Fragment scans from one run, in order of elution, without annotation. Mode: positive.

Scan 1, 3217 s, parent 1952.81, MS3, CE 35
[1810.2214 62] [1888.6631 22] [1909.9495 100] [1919.7212 24] [1924.3706 31] [1926.9817 36] [1937.3726 99] [1939.8884 29] [1946.8928 34] [1949.8591 82]

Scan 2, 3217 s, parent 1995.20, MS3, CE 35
[1839.9590 39] [1852.1267 28] [1927.6023 31] [1941.5872 39] [1955.4880 100] [1962.7439 58] [1964.3230 26] [1965.3938 41] [1975.1035 32] [1983.8906 95]

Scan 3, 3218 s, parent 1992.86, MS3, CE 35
[1866.2007 15] [1904.2402 23] [1907.7397 28] [1951.2644 40] [1969.8298 100] [1970.7402 16] [1972.9272 15] [1975.2988 88] [1984.6304 22] [1986.7395 80]

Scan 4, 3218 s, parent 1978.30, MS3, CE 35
[1829.5544 12] [1887.7363 12] [1900.7688 25] [1908.7361 10] [1914.4517 10] [1923.5894 35] [1968.3394 20] [1969.2908 10] [1972.5156 100] [1976.7471 21]

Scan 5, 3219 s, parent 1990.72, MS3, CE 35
[1905.6580 13] [1908.2004 10] [1922.0127 10] [1949.4968 11] [1968.5361 10] [1975.7788 9] [1979.4507 76] [1986.3596 16] [1987.5847 16] [1989.0159 100]

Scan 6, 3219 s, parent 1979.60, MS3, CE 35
[1908.1567 5] [1930.0164 4] [1932.2332 14] [1933.5879 15] [1940.3269 30] [1950.8235 6] [1965.0493 100] [1966.0051 31] [1975.4023 30] [1976.5933 6]

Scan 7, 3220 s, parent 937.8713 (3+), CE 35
[1896.9056 35] [1909.5984 36] [1935.8510 44] [1947.8551 23] [1949.3546 100] [1960.9989 23] [1969.0374 30] [1992.6755 46] [1996.9310 37] [1998.6627 50]

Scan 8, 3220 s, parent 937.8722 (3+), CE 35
[1943.7023 21] [1959.1560 28] [1963.7330 16] [1965.8556 91] [1974.9122 27] [1981.6879 45] [1988.9719 17] [1991.8514 100] [1995.1394 23] [1998.5370 39]

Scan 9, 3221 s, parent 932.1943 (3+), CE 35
[823.1960 32] [894.1098 100] [1028.2310 55] [1178.6332 21] [1179.2485 29] [1284.1210 87] [1284.8207 20] [1971.8832 29] [1981.8617 62] [1998.8400 23]

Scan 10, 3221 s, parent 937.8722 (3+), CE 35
[1935.1653 63] [1939.7078 26] [1956.8566 36] [1958.1725 82] [1970.9852 63] [1973.4574 42] [1976.5177 49] [1982.0046 100] [1987.0267 85] [1988.4807 27]

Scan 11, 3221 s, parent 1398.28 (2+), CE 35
[1151.7510 89] [1177.7075 40] [1264.8826 33] [1282.7150 49] [1334.6143 78] [1339.1757 68] [1460.9102 100] [1589.9757 38] [1643.8000 56] [1881.1046 55]

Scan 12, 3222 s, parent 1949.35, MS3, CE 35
[1804.8535 11] [1842.5916 13] [1863.5652 39] [1879.2454 17] [1888.2776 33] [1907.7307 37] [1920.4536 100] [1934.4695 50] [1940.1594 29] [1941.9417 63]

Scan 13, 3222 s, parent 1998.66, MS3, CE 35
[1930.6433 9] [1950.9019 14] [1962.2830 31] [1964.1663 23] [1975.6577 43] [1980.6467 9] [1983.3899 23] [1984.6890 10] [1988.0530 100] [1989.4912 95]

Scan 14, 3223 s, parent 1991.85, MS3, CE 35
[1899.7302 34] [1920.7786 15] [1936.3013 87] [1941.0369 17] [1946.9246 24] [1947.6150 13] [1953.9299 28] [1959.4224 100] [1967.5964 20] [1973.3030 17]

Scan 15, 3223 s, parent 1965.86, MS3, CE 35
[1878.0664 63] [1904.5696 39] [1909.5613 50] [1930.3508 54] [1936.4734 46] [1943.0032 46] [1948.5745 46] [1959.2322 60] [1964.3418 100] [1965.8752 35]

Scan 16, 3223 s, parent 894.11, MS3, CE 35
[489.9142 26] [639.9695 100] [669.0375 50] [767.6354 59] [768.3707 25] [785.7773 23] [839.7858 63] [850.1752 22] [856.5897 29] [864.4218 26]

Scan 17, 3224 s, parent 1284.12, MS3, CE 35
[439.3358 61] [865.6827 93] [881.7220 96] [1010.9088 63] [1112.9291 84] [1155.8223 90] [1173.3241 81] [1185.7214 77] [1211.2651 100] [1219.3778 65]

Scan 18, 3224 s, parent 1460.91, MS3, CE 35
[664.5387 23] [689.3612 42] [731.6608 55] [776.3100 30] [1067.0232 31] [1089.9310 23] [1343.8271 39] [1361.9763 100] [1443.2732 25] [1443.9685 30]

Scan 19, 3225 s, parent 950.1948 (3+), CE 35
[911.2840 22] [1917.2551 71] [1919.5055 14] [1922.6097 100] [1955.3663 44] [1958.9576 19] [1960.5046 33] [1963.2858 17] [1971.3383 19] [1995.9539 36]

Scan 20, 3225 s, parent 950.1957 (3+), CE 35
[911.3052 56] [1204.8962 30] [1889.9071 46] [1946.3190 42] [1953.7483 65] [1956.4081 68] [1984.5243 90] [1986.2102 100] [1990.6332 39] [1998.5281 28]

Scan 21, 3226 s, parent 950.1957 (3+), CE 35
[822.8849 28] [911.5001 100] [1205.3673 48] [1310.0540 32] [1310.7643 44] [1900.0052 27] [1932.2834 30] [1948.1537 69] [1952.0753 29] [1996.9016 82]

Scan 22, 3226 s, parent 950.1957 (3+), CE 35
[911.1215 69] [1906.7380 45] [1936.1449 84] [1970.5729 100] [1976.5968 79] [1986.0214 74] [1991.3722 66] [1992.2092 52] [1994.1287 50] [1997.1613 41]

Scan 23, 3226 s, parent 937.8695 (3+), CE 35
[1935.9850 55] [1946.0682 41] [1949.3177 35] [1964.0665 45] [1973.6530 61] [1977.7836 97] [1981.1746 35] [1983.4705 100] [1991.8197 97] [1992.6874 42]

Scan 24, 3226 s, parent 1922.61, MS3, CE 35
[1779.3379 65] [1814.8196 45] [1865.8796 31] [1875.3442 46] [1886.9226 100] [1893.9922 55] [1899.3005 58] [1903.7095 42] [1905.2461 31] [1907.5232 21]

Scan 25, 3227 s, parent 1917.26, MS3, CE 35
[1811.5356 15] [1834.6326 13] [1848.3940 49] [1873.2354 44] [1881.1755 16] [1887.0164 17] [1905.1072 51] [1905.8298 100] [1910.5955 14] [1913.1201 12]

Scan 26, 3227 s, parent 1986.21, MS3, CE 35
[1933.1980 30] [1948.4556 56] [1951.7717 88] [1959.9895 42] [1965.9705 86] [1967.0156 82] [1969.8188 100] [1978.6174 28] [1980.0076 52] [1982.6064 40]

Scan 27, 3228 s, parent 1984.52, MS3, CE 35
[1878.6191 36] [1936.4707 33] [1956.1868 25] [1964.1228 100] [1968.5403 88] [1970.5908 44] [1973.6704 49] [1974.7363 77] [1979.9014 36] [1980.9570 71]

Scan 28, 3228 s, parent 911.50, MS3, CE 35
[642.8718 63] [686.6760 35] [732.5920 51] [766.5909 34] [822.8298 100] [859.1918 34] [867.8455 97] [873.7843 62] [890.5826 44] [896.4866 52]

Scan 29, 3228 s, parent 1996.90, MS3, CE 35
[1904.0315 71] [1917.7405 33] [1937.8616 71] [1946.2771 34] [1950.1067 62] [1962.2510 37] [1966.2610 99] [1971.4766 41] [1977.4998 100] [1981.0334 53]

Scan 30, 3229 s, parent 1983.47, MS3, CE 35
[1894.5525 39] [1901.1292 24] [1950.3567 49] [1952.0808 11] [1956.6521 100] [1962.4070 21] [1963.4089 12] [1971.0635 14] [1974.3855 57] [1980.6545 65]

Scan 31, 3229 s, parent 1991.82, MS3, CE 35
[1861.9146 27] [1913.9402 17] [1926.4890 21] [1937.2908 15] [1939.2988 17] [1965.3809 16] [1973.1223 17] [1981.2673 26] [1982.7036 30] [1988.3958 100]

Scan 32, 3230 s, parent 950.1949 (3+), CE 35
[822.5746 23] [873.5731 17] [911.2587 100] [1054.2844 31] [1204.9695 42] [1309.9823 67] [1915.0826 18] [1931.0702 33] [1966.5087 19] [1991.1805 62]

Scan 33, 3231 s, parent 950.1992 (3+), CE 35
[911.1932 100] [1054.1478 34] [1204.7993 35] [1309.6549 31] [1822.4911 15] [1948.6180 22] [1954.3026 14] [1969.6273 23] [1980.9269 58] [1984.8556 36]

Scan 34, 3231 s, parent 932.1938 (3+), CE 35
[893.0172 41] [1177.7657 29] [1282.8022 18] [1923.3507 40] [1941.1759 100] [1943.0724 29] [1947.7294 19] [1962.7321 35] [1964.4889 20] [1994.2302 23]

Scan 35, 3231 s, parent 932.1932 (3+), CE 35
[855.6928 25] [892.9667 32] [893.6091 78] [1027.3204 50] [1177.9000 63] [1282.7474 43] [1956.8103 25] [1973.3157 100] [1979.0399 36] [1982.6042 55]

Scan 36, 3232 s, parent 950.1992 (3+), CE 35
[910.9199 55] [1204.7288 31] [1940.6632 67] [1942.0979 30] [1945.3497 36] [1963.6027 36] [1968.2784 31] [1979.0271 100] [1996.4827 31] [1999.1698 41]

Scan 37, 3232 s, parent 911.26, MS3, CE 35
[516.5822 26] [544.9243 43] [625.5428 33] [765.9435 68] [786.8881 44] [794.4831 32] [803.4632 44] [835.7535 100] [873.3748 98] [886.3958 29]

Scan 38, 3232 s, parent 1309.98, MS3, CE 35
[773.6445 54] [1052.6040 54] [1126.4072 100] [1181.2227 90] [1195.9463 59] [1203.7291 78] [1219.8075 69] [1244.9774 59] [1284.9021 99] [1292.0785 47]

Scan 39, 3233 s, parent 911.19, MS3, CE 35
[512.3203 29] [699.5088 28] [741.0538 24] [760.2880 24] [803.2787 43] [822.3069 25] [835.7784 42] [850.7735 62] [864.1909 37] [873.4451 100]

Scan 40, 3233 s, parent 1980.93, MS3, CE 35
[1852.0916 18] [1868.9473 18] [1919.8433 17] [1926.8538 16] [1949.7078 44] [1956.7117 24] [1957.7063 24] [1962.0396 17] [1972.4519 100] [1973.7922 15]

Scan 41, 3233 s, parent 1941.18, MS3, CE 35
[1819.6357 19] [1829.8428 14] [1836.4634 46] [1847.8088 15] [1881.0537 17] [1917.5657 21] [1921.5364 100] [1930.1458 13] [1935.9841 41] [1937.3872 12]

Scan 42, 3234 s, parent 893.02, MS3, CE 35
[269.9068 19] [380.6602 31] [625.6060 39] [730.7534 21] [765.8662 49] [794.6542 100] [813.4373 92] [864.5866 23]

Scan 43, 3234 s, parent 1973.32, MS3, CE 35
[1905.3918 100] [1911.2429 48] [1916.8755 60] [1920.1428 30] [1929.6687 43] [1932.9998 59] [1951.1770 34] [1954.9336 30] [1956.2993 30] [1959.6697 62]

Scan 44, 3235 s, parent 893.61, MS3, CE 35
[432.8930 21] [615.7648 34] [772.3196 100] [774.3017 63] [781.5878 73] [787.2892 32] [799.6371 30] [807.1863 38] [850.9106 38] [864.9252 31]

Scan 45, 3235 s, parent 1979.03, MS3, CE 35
[1830.5432 19] [1885.6763 24] [1934.3760 12] [1939.7871 11] [1943.0247 8] [1961.5303 100] [1964.1592 9] [1965.2148 21] [1970.1780 32] [1972.0708 64]

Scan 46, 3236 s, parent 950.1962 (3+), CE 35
[873.5906 15] [911.1784 100] [1054.1079 28] [1204.6913 39] [1205.5989 16] [1309.7155 47] [1959.2941 15] [1960.2067 21] [1976.4167 14] [1988.4597 52]

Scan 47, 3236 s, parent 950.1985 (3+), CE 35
[873.6773 16] [911.3284 100] [1054.0905 26] [1054.7504 18] [1204.9113 50] [1310.0437 66] [1946.3274 18] [1959.5408 19] [1988.9901 40] [1999.7966 18]

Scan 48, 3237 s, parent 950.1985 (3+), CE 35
[911.0794 100] [1054.0677 39] [1204.6786 57] [1309.7399 87] [1927.6185 28] [1948.6962 30] [1959.9620 33] [1981.6101 33] [1990.2911 80] [1995.2799 29]

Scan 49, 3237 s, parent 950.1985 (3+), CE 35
[822.6386 18] [911.5504 100] [1054.6428 31] [1205.0592 48] [1205.7715 20] [1310.2477 59] [1310.9236 18] [1933.6808 49] [1976.1874 19] [1995.5632 23]

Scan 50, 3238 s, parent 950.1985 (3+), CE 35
[822.8802 11] [911.6880 100] [1054.4667 21] [1055.2571 14] [1205.0544 24] [1205.8586 29] [1310.1804 24] [1310.8544 40] [1991.6478 19] [1997.0643 11]

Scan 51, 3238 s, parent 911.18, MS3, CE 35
[642.7408 20] [765.9726 28] [771.6503 25] [794.3487 24] [822.3895 58] [843.3268 22] [850.9024 22] [867.8040 42] [873.4406 100] [890.8248 24]

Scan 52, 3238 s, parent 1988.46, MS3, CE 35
[1815.7886 24] [1914.5337 34] [1933.2407 63] [1934.0200 58] [1950.3794 22] [1954.9265 38] [1975.0286 100] [1977.5493 27] [1981.9060 24] [1984.3782 39]

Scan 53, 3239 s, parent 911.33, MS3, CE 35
[625.3803 51] [668.0423 58] [722.5463 43] [751.6995 33] [803.9274 51] [822.1912 42] [835.6754 100] [858.2281 50] [873.4168 35] [874.9179 54]

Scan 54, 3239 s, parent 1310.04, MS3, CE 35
[563.4817 48] [878.3119 63] [907.5913 74] [976.7208 49] [1183.0807 100] [1205.8185 48] [1236.2471 50] [1239.0505 44] [1285.0164 53] [1295.9983 51]

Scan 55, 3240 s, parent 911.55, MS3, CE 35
[410.6327 32] [514.2282 33] [625.4683 53] [722.4166 39] [769.3262 40] [784.6085 37] [822.8478 100] [851.6479 39] [873.8133 88] [890.2422 32]

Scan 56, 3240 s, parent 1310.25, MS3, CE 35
[902.4847 28] [914.6420 40] [975.8894 48] [1062.5713 32] [1083.1829 79] [1180.2322 34] [1197.7738 100] [1204.7920 35] [1230.9971 70] [1256.7493 33]

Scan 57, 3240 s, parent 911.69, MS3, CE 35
[454.8481 27] [484.5505 10] [764.8624 80] [766.1478 87] [822.8725 97] [836.2393 100]

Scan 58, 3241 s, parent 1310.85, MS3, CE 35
[495.4323 68] [676.8745 51] [994.2834 53] [1034.5916 64] [1044.1531 57] [1053.5623 100] [1100.2639 61] [1168.5237 54] [1238.0635 50] [1247.6888 58]

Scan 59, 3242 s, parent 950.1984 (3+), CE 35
[742.4375 8] [822.3472 7] [873.7693 10] [911.4769 100] [1054.6346 49] [1204.6868 14] [1205.3856 53] [1310.0887 60] [1310.8708 15] [1947.0302 8]

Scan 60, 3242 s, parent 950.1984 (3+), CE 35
[874.1494 18] [911.8255 100] [1054.8461 48] [1205.6068 52] [1206.6528 10] [1310.2289 16] [1310.9841 60] [1981.8757 11] [1989.9402 38] [1998.2220 40]

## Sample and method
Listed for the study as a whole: food metagenome, blank sample
Instrument: LTQ-FT (Thermo Fisher Scientific)
Run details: food: Lactic acid bacteria beverages; organism: food metagenome
Title: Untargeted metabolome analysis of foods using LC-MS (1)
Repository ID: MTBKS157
